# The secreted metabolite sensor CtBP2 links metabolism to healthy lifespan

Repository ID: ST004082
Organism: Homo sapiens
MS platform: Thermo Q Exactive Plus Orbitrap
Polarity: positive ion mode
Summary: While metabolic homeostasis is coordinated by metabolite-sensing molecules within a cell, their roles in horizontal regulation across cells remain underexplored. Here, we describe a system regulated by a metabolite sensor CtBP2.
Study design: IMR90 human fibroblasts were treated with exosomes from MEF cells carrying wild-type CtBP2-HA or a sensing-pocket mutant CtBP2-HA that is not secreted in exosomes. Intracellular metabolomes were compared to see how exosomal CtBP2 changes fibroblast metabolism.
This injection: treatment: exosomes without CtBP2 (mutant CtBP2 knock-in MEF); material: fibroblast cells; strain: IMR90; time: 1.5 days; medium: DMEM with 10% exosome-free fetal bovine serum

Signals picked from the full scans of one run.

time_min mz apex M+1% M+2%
17.06 61.040 5.7e4 - -
17.09 132.958 2.2e4 - -
17.13 132.958 3.2e4 - -
17.13 331.284 2.2e4 - -
17.13 162.969 1.2e4 - -
17.15 157.086 1.5e4 - -
17.16 141.091 1.4e4 - -
17.16 169.086 1.2e4 - -
17.18 123.055 1.2e4 - -
17.18 184.995 1.2e4 - -
17.19 132.958 2.4e4 - -
17.19 343.552 1.3e4 - -
17.21 123.055 1.3e4 - -
17.22 132.958 1.8e4 - -
17.24 141.091 1.6e4 - -
17.25 118.086 1.2e5 - -
17.25 359.521 3.6e4 - -
17.26 148.060 3.3e4 - -
17.26 147.076 1.5e4 - -
17.27 245.061 2.5e4 - -
17.27 123.055 1.6e4 - -
17.28 447.067 8.0e4 14 -
17.28 489.114 2.1e4 - -
17.29 224.037 2.1e4 - -
17.31 324.058 1.3e4 16 -
17.33 249.155 1.2e4 15 -
17.35 124.016 1.4e4 - -
17.36 296.065 8.4e4 6 9
17.36 132.958 3.2e4 - -
17.36 553.168 2.8e4 - -
17.36 254.019 1.2e4 - -
17.36 119.019 1.2e4 - -
17.37 264.046 2.7e4 18 -
17.37 165.523 1.5e4 - -
17.37 258.102 3.9e4 - -
17.38 285.069 2.4e4 27 -
17.38 104.107 1.6e4 - -
17.39 238.045 1.4e4 - -
17.39 688.221 1.1e4 - -
17.40 217.066 1.2e5 3 -
17.40 431.118 1.0e5 12 3
17.40 375.188 2.5e4 19 -
17.40 646.282 1.7e4 - -
17.41 537.194 2.5e4 25 -
17.41 772.314 2.1e4 28 -
17.41 730.268 1.4e4 24 -
17.42 280.091 7.4e4 - -
17.42 73.065 5.0e4 11 -
17.42 198.052 2.5e4 - -
17.42 259.107 2.4e4 - -
17.42 216.059 1.5e4 - -
17.43 665.119 6.6e4 23 -
17.43 286.104 1.6e4 - -
17.43 216.068 1.4e4 - -
17.44 334.065 1.4e4 - -
17.44 123.055 1.5e4 - -
17.46 118.086 1.1e5 - -
17.46 132.958 2.9e4 - -
17.48 164.984 4.5e4 - -
17.48 181.536 3.5e4 - -
17.48 174.529 2.3e4 - -
17.48 172.531 1.9e4 - -
17.48 187.536 1.9e4 - -
17.48 152.969 1.4e4 - -
17.48 360.022 1.3e4 46 -
17.50 118.086 1.1e5 - -
17.51 258.104 3.7e4 - -
17.52 332.553 1.2e4 - -
17.53 333.569 3.7e4 - -
17.53 332.551 1.2e4 - -
17.53 334.577 1.2e4 - -
17.54 389.179 3.3e4 - -
17.55 664.618 1.7e4 - -
17.56 69.113 1.5e4 - -
17.58 99.044 4.4e4 - -
17.58 85.028 2.9e4 - -
17.58 141.091 1.3e4 - -
17.59 114.091 1.0e5 7 -
17.59 87.044 3.1e4 - -
17.59 175.060 1.7e4 - -
17.60 83.049 8.2e4 - -
17.60 224.128 2.5e4 - -
17.60 267.038 1.5e4 - -
17.61 118.086 1.4e5 - -
17.61 69.033 1.1e5 - -
17.61 283.010 8.9e4 9 12
17.61 541.600 3.6e4 48 -
17.61 61.028 3.6e4 - -
17.61 282.003 1.6e4 - -
17.61 253.049 1.4e4 - -
17.62 210.547 1.7e4 - -
17.62 194.071 1.4e4 - -
17.63 210.046 1.3e5 - -
17.63 87.044 8.4e4 - -
17.63 293.099 5.9e4 31 -
17.63 202.059 3.5e4 14 -
17.63 371.264 1.6e4 - -
17.63 258.118 1.4e4 - -
17.63 130.058 7.1e4 - -
17.63 419.084 2.5e4 - -
17.63 278.008 2.3e4 - -
17.63 237.196 1.9e4 - -
17.63 211.046 1.8e4 - -
17.63 414.082 1.5e4 - -
17.63 430.076 1.4e4 - -
17.63 207.545 1.3e4 - -
17.63 338.596 1.3e4 - -
17.63 324.014 1.2e4 - -
17.64 389.122 6.6e4 17 -
17.64 75.044 4.9e4 - -
17.64 667.086 2.2e4 - -
17.64 285.110 2.0e4 48 -
17.64 666.131 1.8e4 - -
17.65 126.022 8.6e4 - -
17.65 212.113 5.3e4 - -
17.65 145.097 4.7e4 - -
17.65 74.060 2.5e4 - -
17.65 577.147 2.0e4 - -
17.65 110.081 1.6e4 - -
17.65 466.336 1.6e4 - -
17.65 256.175 1.3e4 - -
17.66 368.299 2.3e4 - -
17.66 228.107 2.2e4 - -
17.66 242.123 1.8e4 - -
17.66 336.592 1.8e4 - -
17.66 365.078 1.7e4 - -
17.66 406.122 1.7e4 - -
17.66 219.187 1.6e4 - -
17.66 312.128 1.5e4 - -
17.67 424.102 1.0e5 32 -
17.67 73.028 6.2e4 - -
17.67 228.144 5.7e4 - -
17.67 227.175 4.3e4 - -
17.67 240.180 4.2e4 - -
17.67 91.039 3.6e4 - -
17.67 243.118 3.2e4 - -
17.67 214.128 2.5e4 - -
17.67 486.108 2.3e4 - -
17.67 100.076 1.7e4 - -
17.67 365.116 1.5e4 - -
17.67 71.049 1.2e4 - -
17.68 301.586 8.6e4 - -
17.68 480.352 6.2e4 - -
17.68 389.109 5.3e4 - -
17.68 394.122 4.4e4 - -
17.68 103.039 4.2e4 - -
17.68 366.179 3.6e4 - -
17.68 300.586 1.3e4 - -
17.69 453.324 9.9e4 23 -
17.69 365.087 6.4e4 - -
17.69 128.070 2.6e4 - -
17.69 75.044 1.2e5 - -
17.69 382.315 7.2e4 - -
17.69 73.028 6.6e4 - -
17.69 165.070 4.2e4 - -
17.69 103.075 4.0e4 - -
17.69 69.032 4.0e4 - -
17.69 71.049 2.9e4 - -
17.70 365.197 3.4e4 - -
17.70 514.640 2.7e4 - -
17.71 457.276 1.4e5 21 -
17.71 418.076 1.3e5 - -
17.71 391.126 8.3e4 54 -
17.71 148.060 4.5e4 - -
17.71 70.037 3.1e4 - -
17.71 184.073 2.9e4 - -
17.72 365.212 1.6e4 - -
17.73 193.141 1.3e5 - -
17.73 381.434 1.1e5 - -
17.73 177.621 1.1e5 - -
17.73 188.807 1.0e5 - -
17.73 163.075 3.2e4 - -
17.73 369.173 3.0e4 - -
17.73 99.042 1.3e4 - -
17.73 364.420 1.3e4 - -
17.74 183.078 1.5e5 - -
17.74 365.183 1.2e5 - -
17.74 147.058 2.3e4 - -
17.75 61.028 1.5e5 - -
17.75 81.033 1.2e5 - -
17.75 62.752 5.4e4 - -
17.75 201.112 3.7e4 - -
17.75 167.082 1.8e4 - -
17.76 149.069 3.4e4 - -
17.76 365.081 1.3e5 - -
17.76 223.154 9.6e4 - -
17.76 96.936 3.7e4 - -
17.77 73.028 1.3e5 - -
17.77 349.914 1.2e5 - -
17.77 103.075 4.4e4 - -
17.77 183.067 4.3e4 - -
17.77 433.115 3.4e4 - -
17.78 365.390 5.3e4 - -
17.78 147.062 5.0e4 - -
17.78 71.049 1.6e4 - -
17.79 183.167 8.7e4 - -
17.79 183.096 8.3e4 - -
17.79 365.393 6.7e4 - -
17.79 61.027 6.1e4 - -
17.79 101.060 5.6e4 - -
17.79 84.052 5.0e4 - -
17.79 490.179 4.6e4 - -
17.80 147.059 9.1e4 - -
17.80 112.047 8.2e4 - -
17.80 103.039 7.8e4 - -
17.80 161.096 7.7e4 - -
17.80 159.065 6.3e4 - -
17.80 163.133 5.3e4 - -
17.80 369.173 3.6e4 - -
17.80 182.611 3.1e4 - -
17.80 350.858 1.6e4 - -
17.81 381.430 1.5e5 - -
17.81 188.805 1.4e5 - -
17.81 263.221 3.4e4 - -
17.81 96.936 3.3e4 - -
17.82 177.622 1.4e5 - -
17.82 403.120 7.0e4 - -
17.82 194.071 6.2e4 - -
17.82 457.276 6.0e4 - -
17.82 333.062 5.0e4 - -
17.82 167.091 3.5e4 - -
17.82 203.052 3.3e4 - -
17.82 184.118 1.8e4 - -
17.82 375.213 7.4e4 - -
17.82 384.138 5.5e4 - -
17.83 366.179 7.7e4 - -
17.83 91.290 7.6e4 - -
17.83 365.138 7.3e4 - -
17.83 364.936 6.6e4 - -
17.83 365.913 3.9e4 - -
17.83 182.820 3.4e4 - -
17.83 183.564 2.5e4 - -
17.83 364.415 2.0e4 - -
17.84 165.073 1.5e5 - -
17.84 365.085 1.5e5 - -
17.84 365.185 1.1e5 - -
17.84 364.939 6.2e4 - -
17.84 258.118 5.3e4 - -
17.84 345.138 5.0e4 - -
17.84 363.827 1.6e4 - -
17.85 285.611 8.3e4 - -
17.85 183.352 5.6e4 - -
17.85 349.170 4.9e4 - -
17.85 165.051 3.1e4 - -
17.86 186.094 1.0e5 - -
17.86 165.079 6.6e4 - -
17.87 381.434 1.1e5 - -
17.87 129.048 3.4e4 - -
17.87 183.564 3.4e4 - -
17.88 365.242 8.8e4 - -
17.88 183.166 7.1e4 - -
17.88 179.106 3.6e4 - -
17.88 184.092 1.5e5 - -
17.88 183.094 1.4e5 - -
17.88 365.187 1.2e5 - -
17.88 183.005 9.7e4 - -
17.88 366.180 7.5e4 - -
17.88 183.108 4.8e4 - -
17.88 70.037 4.1e4 - -
17.88 62.752 3.4e4 - -
17.89 91.039 7.0e4 - -
17.89 365.139 6.7e4 - -
17.89 100.047 5.1e4 - -
17.89 67.565 3.2e4 - -
17.89 167.082 3.2e4 - -
17.91 183.105 5.5e4 - -
17.91 147.060 5.0e4 - -
17.91 184.085 4.9e4 - -
17.91 182.611 2.6e4 - -
17.91 364.420 1.4e4 - -
17.92 71.049 1.7e4 - -
17.92 363.827 1.3e4 - -
17.93 183.059 1.2e5 - -
17.93 73.028 1.0e5 - -
17.93 184.093 8.6e4 - -
17.93 103.039 7.3e4 - -
17.93 291.179 4.7e4 - -
17.93 67.565 1.9e4 - -
17.93 201.112 1.4e4 - -
17.94 183.060 7.7e4 - -
17.94 165.080 5.3e4 - -
17.94 129.052 3.2e4 - -
17.94 183.140 1.8e4 - -
17.95 147.059 7.4e4 - -
17.95 456.125 7.1e4 - -
17.95 183.110 2.4e4 - -
17.95 129.051 1.9e4 - -
17.95 148.063 1.5e4 - -
17.95 382.191 1.5e4 - -
17.95 349.917 1.3e5 - -
17.95 81.033 9.7e4 - -
17.95 69.032 4.8e4 - -
17.95 369.174 1.8e4 - -
17.96 228.144 1.2e5 - -
17.96 243.107 1.1e5 - -
17.96 345.138 5.7e4 - -
17.96 363.149 3.3e4 - -
17.96 183.099 3.0e4 - -
17.96 71.049 1.6e4 - -
17.97 201.116 1.0e5 - -
17.97 103.039 4.3e4 - -
17.97 147.062 3.7e4 - -
17.98 389.110 5.2e4 - -
17.98 243.118 4.7e4 - -
17.98 391.126 4.5e4 66 -
17.98 365.122 2.1e4 - -
17.99 258.073 1.1e5 - -
17.99 194.071 1.1e5 - -
17.99 467.189 1.0e5 38 -
17.99 212.113 5.7e4 - -
17.99 377.147 5.6e4 - -
17.99 286.109 4.2e4 - -
17.99 183.117 3.8e4 - -
17.99 475.178 2.5e4 - -
17.99 211.046 2.1e4 - -
17.99 330.138 1.1e4 - -
18.00 293.099 8.9e4 - -
18.00 113.060 2.1e4 - -
18.00 242.123 1.8e4 - -
18.01 183.114 6.6e4 - -
18.01 389.122 6.5e4 - -
18.01 365.243 3.9e4 - -
18.01 439.228 3.2e4 - -
18.01 336.067 2.5e4 - -
18.01 202.107 2.5e4 - -
18.01 283.068 2.2e4 - -
18.01 70.037 1.3e4 - -
18.01 418.076 4.8e4 - -
18.01 394.122 2.3e4 - -
18.01 477.184 2.3e4 - -
18.01 258.110 1.7e4 - -
18.01 653.070 1.6e4 - -
18.01 228.107 1.5e4 - -
18.01 385.141 1.3e4 - -
18.01 434.649 1.2e4 - -
18.01 176.063 1.2e4 - -
18.01 534.695 1.2e4 - -
18.02 667.086 5.0e4 - -
18.02 251.061 4.5e4 - -
18.02 375.149 2.2e4 - -
18.02 278.008 2.1e4 - -
18.02 364.160 1.7e4 - -
18.02 242.099 1.6e4 - -
18.02 258.118 1.6e4 - -
18.02 395.086 1.6e4 - -
18.02 430.076 1.3e4 - -
18.02 461.210 1.1e4 - -
18.03 118.086 1.2e5 - -
18.03 424.178 3.3e4 - -
18.03 252.068 3.3e4 21 -
18.03 351.187 2.3e4 - -
18.03 300.087 1.9e4 - -
18.03 293.600 1.8e4 - -
18.03 194.571 1.5e4 - -
18.03 115.039 1.5e4 - -
18.03 390.126 1.4e4 - -
18.03 410.640 1.2e4 - -
18.03 157.086 1.2e4 - -
18.04 202.059 4.2e4 - -
18.04 303.083 1.4e4 - -
18.04 194.048 1.2e4 - -
18.05 210.046 7.8e4 22 -
18.05 283.011 7.2e4 - -
18.05 419.084 2.2e4 - -
18.06 267.038 1.8e4 - -
18.06 282.003 1.8e4 - -
18.06 253.049 1.4e4 - -
18.07 137.059 3.0e4 - -
18.07 61.028 2.5e4 - -
18.10 157.086 1.3e4 - -
18.11 69.113 3.0e4 - -
18.11 201.112 1.9e4 - -
18.12 137.029 1.5e4 17 -
18.13 118.086 1.4e5 - -
18.16 84.960 2.0e4 - -
18.17 101.023 3.7e4 5 -
18.18 119.034 1.5e4 - -
18.19 132.958 2.1e4 - -
18.19 141.091 1.5e4 - -
18.20 167.013 2.8e4 - -
18.21 129.054 8.2e4 - -
18.21 622.040 1.2e4 - -
18.25 150.969 1.0e5 - -
18.27 61.028 3.1e4 - -
18.27 157.086 1.4e4 - -
18.27 177.024 1.2e4 - -
18.29 644.011 1.6e4 16 -
18.29 136.953 1.2e4 - -
18.30 208.974 5.8e4 - -
18.30 190.963 3.0e4 - -
18.30 201.112 1.9e4 - -
18.31 129.054 6.2e4 - -
18.32 169.086 1.2e4 - -
18.33 327.037 5.5e4 8 -
18.33 163.060 2.8e4 - -
18.33 417.069 2.0e4 - -
18.33 201.052 1.7e4 22 -
18.33 278.008 1.7e4 - -
18.33 297.076 1.3e4 - -
18.33 326.029 1.2e4 - -
